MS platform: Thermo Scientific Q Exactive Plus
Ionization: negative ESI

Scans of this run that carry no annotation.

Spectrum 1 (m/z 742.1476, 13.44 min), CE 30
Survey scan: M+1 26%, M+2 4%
61.988 = 1.00

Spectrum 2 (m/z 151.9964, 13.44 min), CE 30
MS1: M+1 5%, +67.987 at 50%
57.847 = 0.48
59.098 = 0.49
84.991 = 1.00
108.796 = 0.56

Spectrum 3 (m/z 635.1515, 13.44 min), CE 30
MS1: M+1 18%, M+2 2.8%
78.099 = 0.72
84.009 = 1.00
105.998 = 0.80
402.991 = 0.79

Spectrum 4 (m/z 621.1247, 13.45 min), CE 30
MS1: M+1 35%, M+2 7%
54.308 = 0.11
97.441 = 1.00
139.782 = 0.12
261.291 = 0.12
283.637 = 0.13

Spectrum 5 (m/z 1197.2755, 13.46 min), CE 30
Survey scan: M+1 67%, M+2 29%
277.844 = 0.76
428.958 = 0.77
533.653 = 0.77
605.176 = 0.83
645.767 = 0.94
745.196 = 0.82
772.575 = 1.00
1083.666 = 0.88

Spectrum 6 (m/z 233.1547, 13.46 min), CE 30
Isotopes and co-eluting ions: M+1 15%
233.107 = 0.01
233.154 = 1.00
233.203 = 0.01

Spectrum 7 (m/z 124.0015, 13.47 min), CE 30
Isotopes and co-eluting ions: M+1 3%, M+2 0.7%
75.785 = 1.00
86.245 = 0.84
93.303 = 0.77
103.274 = 0.97

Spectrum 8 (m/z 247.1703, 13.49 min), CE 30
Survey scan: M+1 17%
97.439 = 0.03
247.170 = 1.00

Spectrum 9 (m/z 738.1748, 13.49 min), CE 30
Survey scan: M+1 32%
68.944 = 0.05
84.009 = 1.00

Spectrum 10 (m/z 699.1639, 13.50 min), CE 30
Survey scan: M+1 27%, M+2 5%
61.068 = 0.23
84.009 = 1.00
92.028 = 0.24
111.863 = 0.30
209.077 = 0.27
224.029 = 0.25
439.985 = 0.29
484.065 = 0.27
504.995 = 0.31

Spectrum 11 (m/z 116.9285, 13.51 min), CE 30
58.935 = 0.13
63.233 = 0.15
63.793 = 0.14
67.956 = 1.00
97.439 = 0.59
103.318 = 0.13
104.483 = 0.16
107.209 = 0.13

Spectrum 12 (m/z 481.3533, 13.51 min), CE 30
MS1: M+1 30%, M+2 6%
52.021 = 0.03
57.920 = 0.02
96.960 = 0.08
253.216 = 0.04
463.347 = 0.08
481.356 = 1.00

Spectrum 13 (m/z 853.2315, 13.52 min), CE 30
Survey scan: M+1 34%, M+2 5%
68.060 = 1.00
178.970 = 0.17
225.150 = 0.15
258.711 = 0.15
656.464 = 0.17
667.137 = 0.24
687.141 = 0.37
707.151 = 0.21
772.664 = 0.28
853.226 = 0.60

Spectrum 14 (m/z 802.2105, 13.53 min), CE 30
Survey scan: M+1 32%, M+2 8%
84.009 = 1.00

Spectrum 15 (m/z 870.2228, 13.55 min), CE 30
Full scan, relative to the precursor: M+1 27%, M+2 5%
61.988 = 1.00
721.011 = 0.05
772.169 = 0.04

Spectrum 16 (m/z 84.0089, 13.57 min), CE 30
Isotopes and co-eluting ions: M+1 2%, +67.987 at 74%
68.525 = 1.00

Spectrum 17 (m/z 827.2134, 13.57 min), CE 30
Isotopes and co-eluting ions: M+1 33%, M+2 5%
78.959 = 0.75
84.009 = 1.00
135.941 = 0.62
302.957 = 0.79
333.395 = 0.72
483.926 = 0.75
491.722 = 0.72
544.925 = 0.75
772.283 = 0.93

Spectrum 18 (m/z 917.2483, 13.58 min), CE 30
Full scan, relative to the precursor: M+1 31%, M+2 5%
189.913 = 0.60
772.647 = 1.00
813.975 = 0.71
917.242 = 0.85

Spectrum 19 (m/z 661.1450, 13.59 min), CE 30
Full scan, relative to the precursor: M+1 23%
116.952 = 0.34
254.747 = 0.35
545.179 = 0.39
559.386 = 0.37
661.144 = 1.00

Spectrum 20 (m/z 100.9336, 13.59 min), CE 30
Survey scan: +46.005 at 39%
52.929 = 0.75
54.075 = 0.74
56.031 = 0.78
61.972 = 0.90
62.961 = 0.94
66.020 = 0.82
68.930 = 0.78
87.888 = 0.90
98.073 = 1.00

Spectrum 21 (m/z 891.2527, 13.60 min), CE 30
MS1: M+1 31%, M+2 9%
62.048 = 0.13
67.956 = 1.00
84.009 = 0.17
218.100 = 0.15
224.006 = 0.14
266.981 = 0.14
400.098 = 0.14
415.956 = 0.13
621.028 = 0.15
772.642 = 0.24
887.315 = 0.16

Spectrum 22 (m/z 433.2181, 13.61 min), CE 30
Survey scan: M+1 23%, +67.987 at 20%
78.959 = 0.83
103.883 = 0.11
112.986 = 1.00
141.960 = 0.28
185.118 = 0.19
185.950 = 0.37
207.101 = 0.12
266.193 = 0.12
297.243 = 0.78
348.231 = 0.13
365.232 = 0.97

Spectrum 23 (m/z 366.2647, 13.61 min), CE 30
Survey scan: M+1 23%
53.996 = 0.13
56.996 = 0.39
84.991 = 0.17
97.970 = 0.19
124.001 = 0.27
141.959 = 0.61
180.085 = 0.12
185.118 = 0.14
185.949 = 0.58
186.121 = 0.18
223.011 = 0.12
253.938 = 0.16
298.246 = 1.00
320.186 = 0.23
328.248 = 0.15
350.761 = 0.12

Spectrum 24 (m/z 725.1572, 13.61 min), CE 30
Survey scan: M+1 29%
184.143 = 0.10
373.049 = 0.12
493.082 = 0.13
725.154 = 1.00

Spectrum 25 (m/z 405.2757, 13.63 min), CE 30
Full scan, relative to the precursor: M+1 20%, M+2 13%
56.996 = 0.44
84.009 = 1.00
91.123 = 0.13
99.027 = 0.12
118.159 = 0.13
122.953 = 0.14
124.001 = 0.20
124.934 = 0.14
136.981 = 0.18
145.983 = 0.17
180.971 = 0.21
234.973 = 0.14
252.984 = 0.17
359.383 = 0.16

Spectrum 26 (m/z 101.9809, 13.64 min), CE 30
57.569 = 0.99
65.002 = 1.00
67.791 = 0.97

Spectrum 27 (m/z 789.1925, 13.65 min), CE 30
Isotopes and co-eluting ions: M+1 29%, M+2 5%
66.883 = 0.11
67.912 = 0.98
130.002 = 0.14
152.163 = 0.11
169.219 = 0.13
178.954 = 0.13
313.723 = 0.14
427.896 = 0.13
495.957 = 0.13
508.884 = 0.14
540.918 = 0.13
772.730 = 0.25
773.335 = 0.13
789.196 = 1.00

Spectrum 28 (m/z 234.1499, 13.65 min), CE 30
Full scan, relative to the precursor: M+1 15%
56.037 = 0.02
93.896 = 0.02
234.150 = 1.00

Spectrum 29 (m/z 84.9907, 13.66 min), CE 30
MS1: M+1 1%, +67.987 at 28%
54.018 = 1.00
55.848 = 0.88
61.043 = 0.96
66.583 = 0.90
70.281 = 0.98
75.486 = 1.00

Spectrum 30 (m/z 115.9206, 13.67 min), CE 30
51.032 = 0.72
53.048 = 0.75
61.909 = 0.81
63.998 = 0.97
68.886 = 1.00
82.101 = 0.79
85.953 = 0.78
94.006 = 0.96
96.101 = 0.79
108.058 = 0.76

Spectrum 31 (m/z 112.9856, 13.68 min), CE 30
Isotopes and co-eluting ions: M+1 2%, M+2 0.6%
53.358 = 0.91
71.370 = 0.90
78.450 = 0.83
91.016 = 0.81
105.220 = 1.00

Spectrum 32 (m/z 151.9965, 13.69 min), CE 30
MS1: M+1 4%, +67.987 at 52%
50.783 = 0.25
54.922 = 0.20
68.341 = 1.00
84.991 = 0.53
89.720 = 0.20
97.441 = 0.39
102.179 = 0.21
113.267 = 0.19
120.944 = 0.21

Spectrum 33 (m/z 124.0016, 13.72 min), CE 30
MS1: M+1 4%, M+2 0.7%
55.003 = 0.85
56.979 = 0.90
57.041 = 0.89
61.086 = 0.87
69.022 = 1.00

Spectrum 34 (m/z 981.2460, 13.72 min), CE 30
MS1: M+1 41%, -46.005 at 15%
68.896 = 0.61
68.899 = 0.34
98.941 = 0.25
136.059 = 0.27
223.918 = 0.28
346.013 = 0.32
445.463 = 0.28
453.371 = 0.29
772.686 = 0.44
815.192 = 0.36
947.761 = 0.36
981.236 = 1.00

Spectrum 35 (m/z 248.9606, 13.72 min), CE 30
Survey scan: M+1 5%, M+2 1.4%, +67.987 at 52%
112.985 = 1.00
136.981 = 0.10
180.971 = 0.06

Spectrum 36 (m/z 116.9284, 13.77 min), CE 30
50.719 = 0.75
54.088 = 0.78
74.008 = 1.00
78.767 = 0.91
95.262 = 0.89
112.759 = 0.95

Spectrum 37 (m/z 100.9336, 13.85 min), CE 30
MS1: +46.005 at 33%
55.689 = 0.29
58.139 = 0.26
68.336 = 1.00
68.340 = 0.63
76.441 = 0.27
97.437 = 0.64
97.442 = 0.39

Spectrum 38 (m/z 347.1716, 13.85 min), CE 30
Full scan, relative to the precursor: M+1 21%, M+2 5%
217.072 = 0.12
285.134 = 0.07
301.166 = 1.00
302.167 = 0.09

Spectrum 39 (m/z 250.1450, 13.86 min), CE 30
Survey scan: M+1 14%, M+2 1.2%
250.090 = 0.01
250.144 = 1.00
250.199 = 0.01

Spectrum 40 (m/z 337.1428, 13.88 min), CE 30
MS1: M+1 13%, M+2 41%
96.960 = 0.89
102.948 = 0.93
136.981 = 1.00
173.128 = 0.79
266.315 = 0.86
298.358 = 0.77
324.989 = 0.85
